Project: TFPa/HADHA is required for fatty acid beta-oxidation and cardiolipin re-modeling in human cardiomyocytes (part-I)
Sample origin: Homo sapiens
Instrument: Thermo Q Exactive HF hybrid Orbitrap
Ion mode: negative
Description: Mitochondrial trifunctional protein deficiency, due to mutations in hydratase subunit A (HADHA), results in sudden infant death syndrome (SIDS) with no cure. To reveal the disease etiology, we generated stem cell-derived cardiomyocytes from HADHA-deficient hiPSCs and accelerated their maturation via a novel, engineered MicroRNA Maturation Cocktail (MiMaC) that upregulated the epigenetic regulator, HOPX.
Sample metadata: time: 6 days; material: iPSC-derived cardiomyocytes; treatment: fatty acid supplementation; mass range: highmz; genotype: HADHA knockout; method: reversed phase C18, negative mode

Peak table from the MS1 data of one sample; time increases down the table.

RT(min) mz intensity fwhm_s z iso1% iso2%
4.39 1727.1058 5.1e4 2 - - -
4.39 1810.0572 3.3e4 2 1 104 73
4.39 1854.0570 2.4e4 1 - - -
4.39 1862.0755 2.4e4 2 - - -
4.39 1893.0629 2.0e4 1 1 63 -
4.40 1710.1026 6.5e4 3 - - -
4.40 1663.1030 6.2e4 3 1 51 -
4.40 1761.1127 3.8e4 2 - - -
4.40 1763.1371 3.4e4 2 - - -
4.40 1716.1281 2.8e4 3 - - -
4.40 1732.1152 2.0e4 2 1 141 -
4.41 1872.0723 4.3e4 2 1 49 -
4.41 1738.1268 3.6e4 2 - - -
4.41 1769.0778 9.6e4 3 - - -
4.41 1711.1042 9.0e4 4 - - -
4.41 1752.7213 4.5e4 3 - - -
4.41 1793.8479 4.1e4 1 - - -
4.41 1359.8405 1.7e4 2 - - -
4.42 1771.6529 5.6e4 2 1 136 94
4.42 1690.1192 6.4e4 3 - - -
4.42 1762.1271 4.7e4 3 - - -
4.42 1757.0849 3.0e4 2 1 106 -
4.42 1652.0797 1.7e4 2 - - -
4.42 1768.0747 1.1e5 3 - - -
4.42 1770.7850 9.1e4 3 - - -
4.42 1772.5639 8.8e4 2 1 89 -
4.42 1737.1282 7.9e4 3 - - -
4.42 1740.0790 6.8e4 2 1 139 -
4.42 1532.0025 6.6e4 3 1 109 -
4.42 1867.9241 5.7e4 1 - - -
4.42 1685.3330 5.3e4 2 - - -
4.42 1870.0686 5.2e4 4 - - -
4.42 1866.8318 4.9e4 1 - - -
4.42 1759.1202 4.1e4 2 - - -
4.42 1602.0455 2.4e4 2 - - -
4.43 1686.2351 2.8e4 2 - - -
4.44 1395.7944 3.7e4 1 - - -
4.44 1871.0748 6.0e4 5 - - -
4.44 1742.0878 3.4e4 1 - - -
4.44 1394.9760 3.4e4 4 - - -
4.45 1802.1305 1.1e5 3 1 25 -
4.45 1760.1066 3.4e4 5 - - -
4.45 1484.0170 2.7e4 5 - - -
4.45 1787.1125 2.7e4 2 - - -
4.45 1630.0326 5.4e4 2 1 111 -
4.45 1820.1025 5.2e4 2 1 94 66
4.45 1393.9722 3.9e4 3 - - -
4.45 1763.1557 3.4e4 2 1 76 -
4.45 1824.1285 3.3e4 1 1 100 36
4.46 1549.0706 9.8e4 3 - - -
4.46 1634.3292 4.0e4 1 - - -
4.46 1257.7834 3.7e4 3 - - -
4.46 1311.7795 2.9e4 2 - - -
4.46 1502.0539 2.9e4 3 - - -
4.46 1733.0803 2.8e4 2 - - -
4.46 1394.7937 2.8e4 2 2 101 -
4.46 1395.9834 2.6e4 4 - - -
4.47 1719.0587 1.3e5 2 1 117 -
4.47 1656.0527 1.2e5 2 1 99 -
4.47 1540.0578 8.4e4 4 1 80 -
4.47 1277.8091 7.4e4 3 1 69 28
4.47 1534.0269 5.5e4 4 - - -
4.47 1251.7587 5.3e4 2 1 67 -
4.47 1580.1005 3.4e4 4 - - -
4.47 1741.0481 3.4e4 5 - - -
4.47 1448.0177 3.1e4 4 - - -
4.47 1477.0451 2.9e4 4 1 116 74
4.47 1547.0626 2.4e4 3 - - -
4.47 1529.0736 1.3e5 3 - - -
4.47 1467.0914 2.7e4 2 - - -
4.47 1717.1360 2.7e4 2 1 114 -
4.47 1483.0097 2.7e4 5 - - -
4.47 1486.0201 2.0e4 6 - - -
4.47 1709.0885 1.8e4 3 - - -
4.48 1621.0475 3.1e4 2 - - -
4.48 1631.1182 2.4e4 2 - - -
4.49 1621.1237 2.7e4 2 - - -
4.49 1639.0857 1.3e5 4 - - -
4.49 1572.0465 1.2e5 4 1 93 -
4.49 1633.0583 1.2e5 3 - - -
4.49 1589.0679 1.1e5 4 - - -
4.49 1695.0591 1.1e5 5 - - -
4.49 1664.1037 9.0e4 4 - - -
4.49 1669.1299 8.6e4 3 - - -
4.49 1518.0259 8.1e4 3 1 94 -
4.49 1516.0577 6.7e4 6 1 84 -
4.49 1496.2679 6.5e4 3 1 70 40
4.49 1495.8189 6.3e4 2 - - -
4.49 1360.9199 6.1e4 4 1 111 53
4.49 1645.0368 4.5e4 4 - - -
4.49 1475.0373 3.8e4 1 - - -
4.49 1603.0076 3.6e4 2 - - -
4.49 1495.0406 3.4e4 2 - - -
4.49 1271.8574 3.4e4 2 1 78 38
4.49 1394.0574 3.3e4 3 1 102 51
4.49 1485.0156 3.2e4 4 - - -
4.49 1301.0252 2.5e4 2 1 74 25
4.49 1258.7873 2.5e4 4 1 47 -
4.49 1246.8327 2.4e4 2 - - -
4.49 1513.0447 2.3e4 3 1 97 66
